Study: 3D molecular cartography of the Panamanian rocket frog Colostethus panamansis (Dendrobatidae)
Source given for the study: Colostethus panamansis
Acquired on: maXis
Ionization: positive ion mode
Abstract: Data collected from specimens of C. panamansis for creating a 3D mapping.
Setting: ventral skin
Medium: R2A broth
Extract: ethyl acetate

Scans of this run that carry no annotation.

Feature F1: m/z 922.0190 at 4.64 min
	(234.9198 287)
	(274.9158 123)
	(332.8864 382)
	(350.8948 634)
	(368.9287 188)
	(385.6758 119)
	(430.8676 999)
	(433.8757 158)
	(436.1214 156)
	(448.8647 203)
	(452.8540 114)
	(528.8184 161)
	(532.8348 143)
	(551.7025 116)
	(738.5878 145)

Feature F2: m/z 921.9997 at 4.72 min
	(196.9583 139)
	(218.9464 102)
	(321.9176 88)
	(332.8763 150)
	(350.8892 464)
	(354.8947 89)
	(368.9092 136)
	(416.8665 418)
	(430.6751 105)
	(430.8626 999)
	(436.8277 158)
	(448.8751 227)
	(533.6851 94)
	(569.2678 95)
	(677.9459 113)
	(677.9866 114)
	(789.9560 149)

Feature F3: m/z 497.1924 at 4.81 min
	(98.0622 54)
	(99.0406 54)
	(126.0545 438)
	(127.0559 134)
	(129.1022 65)
	(138.0538 999)
	(139.0582 237)
	(144.0617 70)
	(168.0617 113)
	(186.0745 127)
	(187.9158 55)
	(204.0895 79)
	(222.0836 54)
	(276.1060 281)
	(277.1103 75)
	(302.9274 69)
	(320.9419 68)
	(404.6891 54)

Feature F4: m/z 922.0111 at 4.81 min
	(136.9431 71)
	(138.9364 44)
	(148.0559 35)
	(244.0749 41)
	(330.2105 36)
	(332.8784 50)
	(350.8986 194)
	(402.1990 40)
	(430.8631 249)
	(431.2664 35)
	(434.8607 58)
	(435.4287 34)
	(436.8860 36)
	(443.8354 41)
	(445.8127 85)
	(462.1456 37)
	(528.8394 36)
	(922.0104 999)

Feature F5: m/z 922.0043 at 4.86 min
	(136.9382 50)
	(196.9635 46)
	(218.9467 46)
	(240.9197 91)
	(332.8864 110)
	(337.1877 53)
	(350.8871 104)
	(350.9435 36)
	(359.8702 33)
	(430.8630 384)
	(431.9474 37)
	(433.7235 33)
	(443.8320 50)
	(445.8286 79)
	(476.2446 50)
	(527.2515 33)
	(869.1061 34)
	(922.0057 999)

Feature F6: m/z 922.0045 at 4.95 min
	(152.0605 42)
	(173.0598 44)
	(235.9609 44)
	(270.9222 58)
	(335.0551 62)
	(340.9434 40)
	(350.8882 97)
	(365.8580 46)
	(430.8580 258)
	(431.2344 36)
	(445.8277 93)
	(478.1726 45)
	(528.8369 37)
	(529.2236 40)
	(581.2531 38)
	(677.9326 46)
	(789.9792 52)
	(922.0038 999)

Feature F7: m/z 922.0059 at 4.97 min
	(218.9403 44)
	(270.9277 37)
	(332.8789 39)
	(337.7068 31)
	(350.8910 128)
	(350.9514 45)
	(368.9212 27)
	(430.8493 117)
	(444.0302 58)
	(445.8270 77)
	(454.8307 37)
	(483.7280 32)
	(484.2482 33)
	(528.8368 38)
	(529.7303 39)
	(533.2807 28)
	(547.0208 28)
	(922.0085 999)

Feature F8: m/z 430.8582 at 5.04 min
	(110.0979 33)
	(136.9324 70)
	(153.0769 36)
	(169.1094 37)
	(172.9469 46)
	(174.0957 35)
	(186.0983 36)
	(189.0894 38)
	(190.9630 146)
	(197.1580 33)
	(208.9733 34)
	(234.9094 82)
	(252.9198 318)
	(270.9294 999)
	(288.9452 45)
	(332.8907 43)
	(333.1930 35)
	(350.8879 127)

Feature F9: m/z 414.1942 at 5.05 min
	(114.0683 136)
	(120.9664 999)
	(127.0872 155)
	(138.9773 173)
	(143.0751 164)
	(147.0757 111)
	(155.0834 394)
	(169.0924 90)
	(171.0736 384)
	(218.9393 129)
	(226.1241 126)
	(244.1297 769)
	(254.9530 114)
	(256.9471 203)
	(301.1578 185)
	(311.1700 120)
	(318.8906 102)
	(339.1659 157)

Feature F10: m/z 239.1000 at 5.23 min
	(100.0432 68)
	(109.0663 104)
	(116.0676 81)
	(119.0472 131)
	(121.0973 81)
	(123.0420 274)
	(129.1036 67)
	(136.0760 999)
	(136.9338 121)
	(138.0549 152)
	(147.0441 95)
	(152.0624 78)
	(165.0515 132)
	(173.1279 86)
	(175.1273 64)
	(182.0936 78)
	(192.9171 76)
	(206.9368 68)

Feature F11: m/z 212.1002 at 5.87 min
	(99.0888 70)
	(114.0530 64)
	(119.0844 61)
	(125.0697 999)
	(126.0738 78)
	(154.0759 74)
	(166.9526 75)
	(167.0721 71)
	(168.0618 238)
	(169.0559 55)
	(170.0667 129)
	(184.9489 59)
	(186.0614 131)
	(187.1192 58)
	(195.0662 227)
	(196.0760 85)
	(202.9614 116)
	(210.2170 61)

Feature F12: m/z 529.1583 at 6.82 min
	(104.0534 178)
	(133.0335 174)
	(150.0266 54)
	(150.0579 490)
	(152.0555 141)
	(171.0752 739)
	(172.0808 156)
	(174.0733 55)
	(200.1079 72)
	(217.0812 133)
	(219.0783 491)
	(221.0796 91)
	(254.1592 62)
	(265.0851 999)
	(266.0942 84)
	(267.0787 94)
	(291.0624 53)
	(384.1922 53)
